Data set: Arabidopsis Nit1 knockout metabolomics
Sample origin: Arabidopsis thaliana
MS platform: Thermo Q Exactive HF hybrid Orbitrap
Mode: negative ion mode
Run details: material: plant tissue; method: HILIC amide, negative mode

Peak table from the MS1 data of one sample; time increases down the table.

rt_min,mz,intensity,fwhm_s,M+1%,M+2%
9.38,502.286,5.3e5,2,-,-
9.38,241.092,4.4e5,12,-,-
9.38,93.045,4.0e5,2,-,-
9.38,193.035,3.4e5,11,-,-
9.38,110.071,3.3e5,2,-,-
9.38,219.109,3.3e5,2,-,-
9.38,209.081,2.7e5,2,-,-
9.38,114.055,2.5e5,4,-,-
9.39,271.081,3.5e6,5,7,-
9.39,695.441,3.2e6,3,36,7
9.39,236.100,2.1e6,6,-,-
9.39,209.066,1.9e6,6,5,-
9.39,445.193,1.6e6,4,16,-
9.39,410.212,1.2e6,4,-,-
9.39,584.324,1.2e6,6,-,-
9.39,253.057,1.2e6,5,-,-
9.39,163.060,1.1e6,12,-,-
9.39,135.029,8.2e5,8,-,-
9.39,175.919,6.7e5,3,-,-
9.39,170.355,6.3e5,3,-,-
9.39,175.024,5.2e5,5,-,-
9.39,86.804,4.5e5,3,-,-
9.39,150.048,4.1e5,12,-,-
9.39,356.171,3.3e5,6,-,-
9.39,71.012,3.5e5,8,-,-
9.40,173.731,5.8e5,3,-,-
9.40,620.308,3.2e5,4,-,-
9.41,172.478,5.6e5,2,-,-
9.41,282.066,2.6e5,3,-,-
9.42,165.002,3.3e5,5,-,-
9.44,101.023,9.7e5,8,-,-
9.44,173.008,5.9e5,13,-,-
9.44,165.077,3.3e5,4,-,-
9.44,165.048,3.3e5,10,-,-
9.45,154.998,6.1e5,9,-,-
9.45,355.088,5.2e5,2,-,-
9.45,549.168,3.9e6,2,20,7
9.45,91.002,2.0e6,4,-,-
9.45,241.012,1.7e6,2,-,-
9.45,669.211,8.4e5,2,25,-
9.45,677.275,7.8e5,2,28,-
9.45,601.140,6.4e5,3,21,-
9.45,503.163,4.9e5,2,23,-
9.45,636.200,3.0e5,2,-,-
9.46,242.078,2.8e5,3,-,-
9.47,273.038,8.9e5,3,8,-
9.48,274.105,1.1e6,2,-,-
9.49,282.065,3.4e5,2,31,-
9.50,115.003,2.5e6,10,5,-
9.50,334.126,6.8e5,2,-,-
9.50,397.121,3.3e5,2,-,-
9.50,293.099,3.0e5,6,-,-
9.50,175.060,2.8e5,8,-,-
9.51,250.018,3.8e5,7,-,-
9.51,543.171,3.0e5,5,-,-
9.51,254.015,2.8e5,5,-,-
9.52,247.057,4.6e5,4,-,-
9.52,176.935,3.7e5,10,-,-
9.53,194.946,6.8e5,8,-,-
9.54,146.965,3.2e6,6,-,-
9.54,147.029,2.1e6,11,6,-
9.54,135.029,1.3e6,13,5,-
9.54,101.023,9.6e5,2,-,-
9.54,188.056,6.2e5,12,5,-
9.54,159.964,5.7e5,11,-,-
9.54,88.039,5.6e5,5,-,-
9.54,89.023,5.1e5,10,-,-
9.54,146.045,4.8e5,10,-,-
9.54,299.096,4.7e5,8,-,-
9.54,217.057,4.5e5,7,-,-
9.54,87.007,4.1e5,11,-,-
9.54,71.012,4.0e5,11,-,-
9.54,174.040,3.7e5,6,-,-
9.54,158.045,3.4e5,3,-,-
9.55,134.016,1.4e6,8,-,-
9.55,151.006,1.3e6,8,7,6
9.55,271.105,7.8e5,4,13,-
9.55,294.083,7.1e5,7,12,-
9.55,351.141,6.0e5,2,16,-
9.55,112.984,5.0e5,2,-,-
9.55,135.017,3.7e5,10,-,-
9.55,165.079,3.3e5,3,-,-
9.55,195.033,2.6e5,10,-,-
9.57,259.023,3.5e6,5,7,-
9.57,112.985,4.4e5,4,-,-
9.57,357.000,4.1e5,6,-,-
9.57,133.040,2.6e5,8,-,-
9.57,129.018,5.8e5,16,-,-
9.57,242.078,3.5e5,3,-,-
9.58,78.958,5.0e5,4,-,-
9.60,289.033,1.4e6,4,9,-
9.60,223.046,1.0e6,15,11,-
9.60,202.119,5.3e5,3,8,-
9.60,89.023,4.1e5,7,-,-
9.61,422.088,1.6e6,2,16,4
9.61,459.136,7.3e5,2,15,-
9.61,260.089,7.3e5,4,11,-
9.61,254.015,3.3e5,10,-,-
9.61,201.051,3.3e5,2,-,-
9.62,344.074,3.0e5,2,-,-
9.63,181.946,2.6e5,11,-,-
9.65,404.105,4.5e6,2,14,3
9.65,387.115,2.1e6,2,11,3
9.65,101.023,8.4e5,2,-,-
9.65,134.017,8.4e5,8,-,-
9.65,341.109,7.6e5,2,11,-
9.65,439.086,6.0e5,2,18,-
9.65,78.958,4.0e5,6,-,-
9.65,342.088,3.9e5,3,-,-
9.65,507.157,2.9e5,2,15,-
9.66,357.104,2.6e5,9,15,-
9.67,112.984,5.0e5,8,-,-
9.68,151.006,8.4e5,2,-,-
9.68,662.103,5.4e5,2,27,-
9.68,540.054,3.4e5,3,17,-
9.68,246.073,3.6e5,2,-,-
9.68,325.078,3.5e5,3,13,-
9.69,128.034,2.0e6,28,-,-
9.69,305.045,1.6e6,13,10,3
9.69,115.003,1.2e6,12,-,-
9.69,232.046,3.5e5,13,10,-
9.69,418.084,3.1e5,3,-,-
9.69,159.029,2.9e5,12,-,-
9.69,111.008,2.8e5,16,-,-
9.70,129.018,1.1e6,9,5,-
9.70,203.019,9.2e5,6,8,-
9.70,101.023,9.1e5,9,-,-
9.70,231.931,4.6e5,19,-,-
9.70,78.958,3.9e5,11,-,-
9.70,319.031,3.8e5,19,15,-
9.70,356.092,2.6e5,5,20,-
9.71,357.000,1.0e6,3,8,3
9.71,322.018,5.7e5,4,7,-
9.71,335.157,5.5e5,7,-,-
9.71,615.119,4.7e5,3,23,12
9.72,519.053,2.1e6,3,14,6
9.72,399.046,3.0e5,2,-,-
9.72,135.029,8.1e5,9,-,-
9.72,481.060,3.0e5,3,18,-
9.73,355.088,2.0e6,4,-,-
9.73,500.102,4.7e5,2,23,9
9.74,198.017,3.0e5,5,-,-
9.75,593.090,1.0e6,2,17,-
9.75,302.147,4.5e5,2,9,-
9.76,667.127,1.2e6,2,21,-
9.76,83.265,3.0e5,3,-,-
9.76,114.932,1.7e6,2,-,-
9.76,334.975,1.6e6,2,7,8
9.76,447.004,9.3e5,2,-,-
9.76,372.967,3.2e5,2,-,-
9.76,308.996,2.9e5,2,-,-
9.79,96.968,2.0e6,6,-,-
9.80,269.055,2.5e6,4,8,2
9.80,221.060,2.6e5,2,-,-
9.81,643.174,3.6e5,3,29,-
9.82,149.045,1.3e6,6,-,-
9.82,132.029,1.1e6,6,-,-
9.82,129.018,8.9e5,4,6,-
9.82,261.073,8.7e5,5,10,-
9.83,606.075,1.0e6,2,22,5
9.83,209.030,2.8e6,4,7,-
9.83,146.965,1.3e6,5,-,-
9.83,260.125,9.4e5,2,10,-
9.83,134.017,7.1e5,6,-,-
9.83,302.136,4.4e5,6,15,-
9.83,288.132,2.7e5,2,-,-
9.84,289.116,1.3e6,2,11,-
9.84,174.955,2.8e5,18,-,-
9.86,98.135,4.4e5,3,-,-
9.86,95.803,4.0e5,3,-,-
9.87,176.916,4.0e6,4,-,-
9.87,195.926,3.6e6,4,-,-
9.87,198.918,5.4e5,4,-,-
9.87,259.839,4.9e5,5,-,-
9.87,198.927,3.5e5,5,-,-
9.87,178.912,3.0e5,4,-,-
9.88,97.958,3.2e6,2,-,-
9.88,97.222,2.9e5,4,-,-
9.89,96.697,3.1e5,6,-,-
9.89,216.909,3.2e6,6,-,-
9.89,95.804,2.9e5,3,-,-
9.90,194.879,1.1e6,3,-,-
9.90,194.940,5.3e5,3,-,-
9.90,232.883,5.2e5,6,-,-
9.90,314.877,4.9e5,6,-,-
9.90,218.905,2.9e5,6,-,-
9.91,194.935,1.5e6,4,-,-
9.91,194.977,1.1e6,2,-,-
9.91,101.023,9.5e5,19,-,-
9.91,336.859,4.3e5,6,-,-
9.91,535.037,2.9e5,2,-,-
9.92,128.034,2.1e6,6,-,-
9.93,91.002,1.8e6,10,-,-
9.94,96.968,8.3e5,5,-,-
9.94,96.964,2.8e5,2,-,-
9.94,96.963,9.5e5,6,-,-
9.94,282.953,6.9e5,3,-,-
9.94,147.029,3.1e5,3,-,-
9.95,165.040,4.0e6,3,5,-
9.95,318.998,2.1e6,2,-,-
9.95,149.045,6.3e5,3,-,-
9.95,306.998,5.9e5,2,-,-
9.95,115.002,5.1e5,3,-,-
9.95,209.030,4.9e5,3,-,-
9.95,314.865,4.5e5,2,-,-
9.95,231.931,3.3e5,3,-,-
9.96,191.019,1.6e6,2,8,-
9.96,96.968,1.0e6,9,-,-
9.96,221.030,8.3e5,3,5,-
9.96,195.050,6.7e5,3,-,-
9.96,359.040,5.5e5,1,-,-
9.96,305.045,4.0e5,2,-,-
9.96,293.019,3.6e5,2,-,-
9.96,129.018,2.6e5,4,-,-
9.97,565.048,2.7e6,2,18,5
9.97,275.041,2.6e5,2,-,-
9.98,418.043,7.4e5,4,17,-
9.98,259.022,3.7e5,3,9,-
9.98,278.916,2.8e5,5,-,-
9.99,114.988,4.5e6,3,14,14
9.99,164.934,9.4e5,4,13,12
9.99,210.940,3.6e5,4,16,15
9.99,70.997,3.2e5,3,9,9
10.00,130.983,2.9e6,3,3,13
10.00,386.940,7.0e5,3,-,-
10.00,131.983,3.4e5,4,12,-
10.00,387.941,3.1e5,3,-,-
10.00,388.937,2.9e5,3,32,-
10.00,302.136,3.7e6,3,13,2
10.00,324.105,5.6e5,3,24,12
10.00,284.125,5.0e5,3,13,-
10.00,100.932,4.7e5,4,-,-
10.00,262.930,3.0e5,3,24,54
10.00,116.927,2.6e5,12,-,-
10.01,165.939,4.9e5,4,13,46
10.01,148.968,4.1e5,3,-,-
10.01,279.921,3.3e5,4,29,58
10.02,182.929,6.6e5,5,-,-
10.02,133.013,4.7e5,3,-,-
10.02,184.927,3.5e5,5,-,-
10.05,96.968,9.5e5,2,-,-
10.06,214.880,4.9e5,4,-,-
10.06,241.899,4.1e5,3,-,-
10.06,240.902,3.4e5,3,-,-
10.06,213.883,2.9e5,3,-,-
10.06,243.899,2.8e5,3,-,-
10.09,130.983,7.1e5,6,-,-
10.09,112.984,4.1e5,4,-,-
10.09,132.029,4.3e5,3,5,-
10.10,165.040,4.1e6,10,6,1
10.10,133.013,4.0e6,4,5,1
10.10,611.146,2.1e6,3,25,11
10.10,195.050,1.6e6,4,7,2
10.10,191.019,1.1e6,4,8,-
10.10,221.030,6.4e5,3,7,-
10.10,209.030,5.9e5,4,7,11
10.10,275.041,5.2e5,4,12,-
10.10,149.045,4.7e5,7,-,-
10.10,147.029,3.6e5,12,6,-
10.10,261.073,3.4e5,12,10,-
10.10,305.045,3.3e5,3,13,-
10.10,115.003,3.1e5,8,-,-
10.11,132.029,4.7e5,11,5,-
10.14,254.015,4.3e5,18,-,-
10.15,112.984,4.3e5,5,-,-
10.20,96.968,9.9e5,17,-,-
10.21,112.985,4.5e5,2,-,-
10.25,101.023,8.5e5,9,-,-
10.26,184.985,4.3e5,16,-,-
10.26,149.045,3.7e5,3,8,-
10.27,132.029,3.1e5,3,-,-
10.28,245.895,2.6e5,9,-,-
10.28,241.899,1.2e6,7,-,-
10.28,243.899,7.1e5,9,-,-
10.28,240.902,6.0e5,7,-,-
10.28,112.984,4.9e5,5,2,-
10.30,192.958,1.2e6,7,12,16
10.30,96.959,5.3e5,2,-,-
10.30,112.984,4.6e5,6,2,-
10.33,322.917,2.8e5,9,15,16
10.34,178.948,4.4e5,13,-,-
10.34,146.961,6.2e5,11,-,-
10.36,304.914,1.4e6,12,6,2
10.38,208.936,2.9e6,10,-,-
10.38,191.946,1.2e6,38,-,-
10.38,338.894,4.3e5,22,-,-
10.38,197.889,3.6e5,26,-,-
10.38,434.872,3.5e5,9,-,-
10.38,148.969,2.6e5,20,-,-
10.38,321.904,8.0e5,16,-,-
10.40,96.959,3.7e5,3,-,-
10.41,112.984,5.3e5,14,-,-
10.41,133.013,2.6e5,4,-,-
10.42,96.968,7.8e5,5,-,-
10.45,96.959,3.4e5,3,-,-
10.48,96.959,2.8e5,2,-,-
10.49,101.023,8.8e5,4,-,-
10.49,96.968,7.7e5,12,-,-
10.50,91.002,1.8e6,45,-,-
10.50,158.978,6.2e5,4,-,-
10.59,96.959,3.0e5,5,-,-
10.59,146.960,2.7e5,10,-,-
10.62,101.023,8.7e5,11,-,-
10.62,213.883,6.5e5,26,-,-
10.62,170.832,4.7e5,25,5,49
10.62,160.841,3.0e5,32,-,-
10.62,162.838,2.8e5,32,-,-
10.62,146.961,2.6e5,8,-,-
10.64,133.013,3.6e5,6,-,-
10.65,96.959,2.5e5,5,-,-
10.67,96.968,6.5e5,3,-,-
10.73,187.860,2.6e6,148,-,-
10.73,189.857,1.7e6,148,-,-
10.73,197.852,1.2e6,61,8,51
10.73,240.902,1.0e6,65,-,-
10.73,195.855,9.7e5,61,-,-
10.73,141.867,3.0e5,138,-,-
10.73,168.835,2.9e5,26,-,-
10.73,215.880,2.6e5,121,-,-
10.74,191.855,2.8e5,143,-,-
10.74,96.959,2.7e5,2,-,-
10.78,112.984,5.4e5,15,-,-
10.79,101.023,8.8e5,6,-,-
10.80,133.013,5.0e5,10,-,-
10.83,101.023,6.8e5,3,-,-
10.92,133.013,5.9e5,7,-,-
10.92,96.968,5.9e5,4,-,-
10.93,112.984,5.0e5,5,-,-
10.93,96.968,6.8e5,4,-,-
10.96,133.013,8.0e5,27,5,-
10.96,224.908,5.1e5,127,-,-
10.97,191.019,1.8e6,130,6,2
10.98,96.968,6.5e5,2,-,-
11.04,101.023,9.6e5,4,-,-
11.04,224.871,3.7e5,87,-,-
11.10,112.984,5.5e5,10,-,-
11.16,96.968,5.8e5,3,-,-
11.19,91.002,1.7e6,17,-,-
11.21,112.984,5.4e5,8,2,-
11.23,101.023,6.8e5,4,-,-
11.26,101.023,8.6e5,5,-,-
11.26,96.968,6.2e5,6,-,-
11.26,112.984,5.4e5,4,-,-
11.26,222.874,4.0e5,81,-,-
11.26,122.893,2.6e5,41,-,-
11.31,112.984,5.0e5,4,-,-
11.33,112.984,5.8e5,7,-,-
11.39,101.023,8.5e5,7,-,-
11.39,146.938,3.8e5,41,-,-
11.46,146.965,4.4e6,19,-,-
11.52,96.968,5.7e5,3,-,-
11.53,122.893,2.8e5,6,-,-
11.55,190.928,4.8e5,99,-,-
11.56,96.968,5.6e5,8,-,-
11.63,186.897,3.2e5,104,-,-
11.63,213.916,2.8e5,83,-,-
11.63,152.978,2.6e5,32,-,-
11.64,178.977,7.1e5,38,-,-
11.64,154.973,3.2e5,32,-,-
11.64,103.919,2.6e5,12,-,-
11.64,101.023,9.0e5,14,-,-
11.64,146.938,4.6e5,27,-,-
11.64,132.867,3.2e5,16,-,-
11.66,180.973,1.1e6,38,-,-
11.66,96.968,5.6e5,5,-,-
11.66,206.972,5.0e5,38,-,-
11.66,133.013,4.9e5,2,-,-
11.68,216.877,3.1e6,119,-,-
11.68,195.905,2.4e6,87,3,-
11.68,168.886,1.3e6,119,-,-
11.69,112.984,5.7e5,2,-,-
11.75,112.984,5.4e5,3,-,-
11.78,212.884,6.4e5,116,-,-
11.78,96.968,5.3e5,15,-,-
11.79,146.965,4.7e6,3,-,-
11.79,239.904,1.1e6,86,-,-
11.82,133.013,4.8e5,3,-,-
11.84,170.883,4.4e5,104,-,-
11.84,122.893,2.9e5,55,-,-
11.90,133.013,5.3e5,2,-,-
11.91,146.938,3.4e5,31,2,-
11.93,132.867,3.3e5,13,-,-
11.94,101.023,8.9e5,4,-,-
11.97,133.013,5.8e5,5,-,-
11.98,112.984,5.3e5,14,-,-
12.00,112.985,5.3e5,3,-,-
12.09,133.013,6.0e5,7,-,-
12.09,96.968,4.4e5,15,-,-
12.12,133.013,6.0e5,6,-,-
12.18,132.867,2.7e5,4,-,-
12.19,133.013,5.6e5,2,-,-
12.20,112.984,5.9e5,10,-,-
12.23,132.867,2.7e5,3,-,-
12.25,91.002,1.8e6,10,-,-
12.25,101.023,8.0e5,7,-,-
12.25,112.984,5.6e5,20,-,-
12.31,96.968,3.7e5,7,-,-
12.42,101.023,8.2e5,4,-,-
12.42,132.867,3.0e5,8,-,-
12.43,133.013,6.0e5,2,-,-
